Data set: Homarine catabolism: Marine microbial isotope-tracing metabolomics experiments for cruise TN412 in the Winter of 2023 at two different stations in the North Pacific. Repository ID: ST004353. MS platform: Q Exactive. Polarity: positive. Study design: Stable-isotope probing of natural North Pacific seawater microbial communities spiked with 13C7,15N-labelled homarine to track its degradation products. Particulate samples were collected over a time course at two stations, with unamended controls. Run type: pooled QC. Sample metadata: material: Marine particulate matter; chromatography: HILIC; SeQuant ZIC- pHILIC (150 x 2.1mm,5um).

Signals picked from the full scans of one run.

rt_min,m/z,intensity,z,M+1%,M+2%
23.17,192.954,6.1e4,-,-,-
23.17,502.915,4.5e4,-,-,-
23.17,501.914,4.5e4,-,-,-
23.17,396.970,4.0e4,-,-,-
23.17,308.991,3.7e4,-,-,-
23.19,241.019,1.2e5,-,-,-
23.19,157.029,8.1e4,-,-,-
23.19,218.003,6.8e4,-,-,-
23.19,217.006,5.8e4,-,-,-
23.21,168.946,5.1e4,-,-,-
23.21,497.919,3.3e4,-,-,-
23.22,128.954,3.6e5,-,-,-
23.25,199.042,2.2e5,-,-,-
23.25,173.993,1.6e5,-,-,-
23.27,141.005,9.7e4,-,-,-
23.27,314.002,7.4e4,-,-,-
23.27,182.078,5.5e4,-,-,-
23.28,225.021,3.4e5,-,-,-
23.30,124.038,9.1e4,-,-,-
23.30,156.983,8.5e4,-,-,-
23.34,98.072,2.7e5,-,-,-
23.34,318.112,1.0e5,-,-,-
23.34,186.944,7.4e4,-,-,-
23.34,234.918,4.6e4,-,-,-
23.34,127.017,3.8e4,-,-,-
23.34,177.026,3.6e4,-,-,-
23.36,313.001,2.6e5,-,-,-
23.36,142.055,1.3e5,-,-,-
23.36,126.041,1.0e5,-,-,-
23.36,62.982,9.8e4,-,-,-
23.36,69.045,8.0e4,-,-,-
23.36,168.946,4.7e4,-,-,-
23.36,102.067,3.4e4,-,-,-
23.38,112.051,4.6e4,-,-,-
23.38,224.037,3.6e4,-,-,-
23.41,83.038,1.2e5,-,-,-
23.41,111.039,6.8e4,-,-,-
23.48,98.072,2.5e5,-,-,-
23.48,103.087,1.7e5,-,-,-
23.48,87.092,8.2e4,-,-,-
23.48,126.103,4.6e4,-,-,-
23.48,143.055,4.1e4,-,-,-
23.50,132.966,2.9e5,-,-,-
23.50,75.056,2.8e5,-,-,-
23.50,84.056,2.2e5,-,-,-
23.50,116.953,4.4e4,-,-,-
23.50,649.883,3.4e4,-,-,-
23.51,192.990,4.4e4,-,-,-
23.51,178.023,3.8e4,-,-,-
23.54,159.008,5.7e4,-,-,-
23.56,83.038,1.3e5,-,-,-
23.56,188.924,5.0e4,-,-,-
23.56,98.978,4.6e4,-,-,-
23.56,352.981,3.3e4,-,-,-
23.57,116.989,1.8e5,-,-,-
23.57,157.980,9.0e4,-,-,-
23.57,115.956,4.8e4,-,-,-
23.57,184.057,4.6e4,-,-,-
23.57,328.978,3.8e4,-,-,-
23.57,124.051,3.7e4,-,-,-
23.57,203.994,3.6e4,-,-,-
23.59,143.030,3.6e5,1,17,16
23.59,114.956,2.6e5,-,-,-
23.59,190.957,2.1e5,-,-,-
23.59,176.026,1.2e5,-,-,-
23.59,94.546,1.1e5,-,-,-
23.59,208.967,6.5e4,-,-,-
23.59,133.967,4.6e4,-,-,-
23.59,150.977,4.3e4,-,-,-
23.59,201.021,4.2e4,-,-,-
23.59,107.086,3.7e4,-,-,-
23.59,257.962,3.2e4,-,-,-
23.61,216.006,1.5e5,-,-,-
23.61,129.128,3.1e4,-,-,-
23.62,125.020,1.5e5,-,-,-
23.62,284.988,5.9e4,-,-,-
23.62,206.934,5.1e4,-,-,-
23.62,289.984,4.7e4,-,-,-
23.62,203.007,3.8e4,-,-,-
23.65,140.997,1.5e5,-,-,-
23.65,99.971,6.1e4,-,-,-
23.65,117.989,5.9e4,-,-,-
23.67,240.998,9.7e4,-,-,-
23.67,118.986,5.8e4,-,-,-
23.67,88.024,5.6e4,-,-,-
23.68,159.016,1.6e5,-,-,-
23.70,84.056,2.0e5,-,-,-
23.70,160.013,1.6e5,-,-,-
23.70,134.964,5.0e4,-,-,-
23.70,88.051,4.5e4,-,-,-
23.70,329.964,3.6e4,-,-,-
23.71,116.989,1.8e5,-,-,-
23.71,136.000,7.3e4,-,-,-
23.71,102.029,4.2e4,-,-,-
23.73,130.933,1.5e5,-,-,-
23.73,153.010,3.9e4,-,-,-
23.73,127.075,3.5e4,-,-,-
23.74,102.013,3.7e4,-,-,-
23.78,132.966,3.1e5,-,-,-
23.78,159.062,4.7e4,-,-,-
23.79,83.038,1.3e5,-,-,-
23.79,101.985,7.3e4,-,-,-
23.79,115.095,5.0e4,-,-,-
23.79,161.041,3.4e4,-,-,-
23.81,104.908,5.5e4,-,-,-
23.81,130.098,3.4e4,-,-,-
23.82,196.961,4.1e4,-,-,-
23.84,119.069,1.4e5,-,-,-
23.84,236.113,6.7e4,-,-,-
23.84,98.995,6.3e4,-,-,-
23.85,120.024,7.8e4,-,-,-
23.85,136.997,7.5e4,-,-,-
23.87,116.002,3.1e5,-,-,-
23.87,134.999,2.4e5,-,-,-
23.87,116.989,1.6e5,-,-,-
23.87,151.035,7.2e4,-,-,-
23.87,88.024,6.4e4,-,-,-
23.87,141.091,4.5e4,-,-,-
23.87,217.180,3.4e4,-,-,-
23.88,92.542,4.2e4,-,-,-
23.88,98.991,4.0e4,-,-,-
23.88,128.019,3.8e4,-,-,-
23.90,75.056,3.3e5,-,-,-
23.90,167.047,6.6e4,-,-,-
23.90,99.041,6.4e4,-,-,-
23.90,123.055,5.9e4,-,-,-
23.91,90.092,1.4e5,-,-,-
23.91,245.096,5.2e4,-,-,-
23.93,83.536,1.6e5,-,-,-
23.96,132.966,3.2e5,-,-,-
23.96,119.036,1.0e5,-,-,-
23.96,119.040,5.8e4,-,-,-
23.96,98.991,5.0e4,-,-,-
23.96,169.122,3.3e4,-,-,-
23.97,140.004,2.8e5,-,-,-
23.99,119.082,9.0e4,-,-,-
23.99,61.049,7.1e4,-,-,-
23.99,238.988,5.4e4,-,-,-
23.99,111.117,5.0e4,-,-,-
23.99,239.964,4.6e4,-,-,-
24.01,214.971,8.9e4,-,-,-
24.01,267.977,5.8e4,-,-,-
24.01,127.076,3.7e4,-,-,-
24.01,121.973,3.7e4,-,-,-
24.02,96.958,2.4e5,-,-,-
24.02,98.072,2.3e5,-,-,-
24.02,103.087,2.0e5,-,-,-
24.02,216.969,4.4e4,-,-,-
24.02,237.954,4.0e4,-,-,-
24.02,202.005,3.7e4,-,-,-
24.04,126.103,9.2e4,-,-,-
24.04,215.972,3.5e4,-,-,-
24.05,94.546,1.1e5,-,-,-
24.07,91.543,2.1e5,-,-,-
24.07,98.991,8.1e4,-,-,-
24.07,172.958,5.1e4,-,-,-
24.08,86.061,1.6e5,-,-,-
24.08,236.953,9.8e4,-,-,-
24.08,88.024,6.3e4,-,-,-
24.10,83.038,1.4e5,-,-,-
24.10,238.951,4.4e4,-,-,-
24.11,140.004,1.9e5,-,-,-
24.11,120.033,1.1e5,-,-,-
24.11,195.975,8.2e4,-,-,-
24.11,198.008,6.8e4,-,-,-
24.13,302.925,8.6e4,-,-,-
24.13,107.071,4.2e4,-,-,-
24.13,304.923,3.4e4,-,-,-
24.13,195.088,3.1e4,-,-,-
24.14,154.948,1.5e5,-,-,-
24.14,179.997,7.2e4,-,-,-
24.14,368.897,6.4e4,-,-,-
24.14,125.096,4.0e4,-,-,-
24.16,79.019,1.1e5,-,-,-
24.16,120.024,6.7e4,-,-,-
24.17,228.069,1.9e5,-,-,-
24.17,222.953,1.1e5,1,26,30
24.17,223.987,8.8e4,-,-,-
24.17,88.024,7.5e4,-,-,-
24.17,124.051,4.1e4,-,-,-
24.17,328.904,4.1e4,-,-,-
24.17,303.926,3.4e4,-,-,-
24.19,98.991,1.7e5,-,-,-
24.19,260.912,1.4e5,-,-,-
24.19,178.963,1.3e5,-,-,-
24.19,196.974,7.6e4,-,-,-
24.19,199.169,6.2e4,-,-,-
24.19,204.942,6.1e4,-,-,-
24.19,111.092,5.8e4,-,-,-
24.19,151.112,4.3e4,-,-,-
24.19,92.043,3.7e4,-,-,-
24.19,129.091,3.6e4,-,-,-
24.19,261.946,3.5e4,-,-,-
24.21,84.056,2.6e5,-,-,-
24.21,220.920,2.0e5,-,-,-
24.21,104.071,2.0e5,-,-,-
24.21,244.935,1.9e5,-,-,-
24.21,219.048,9.1e4,-,-,-
24.21,483.824,3.9e4,-,-,-
24.21,109.102,3.8e4,-,-,-
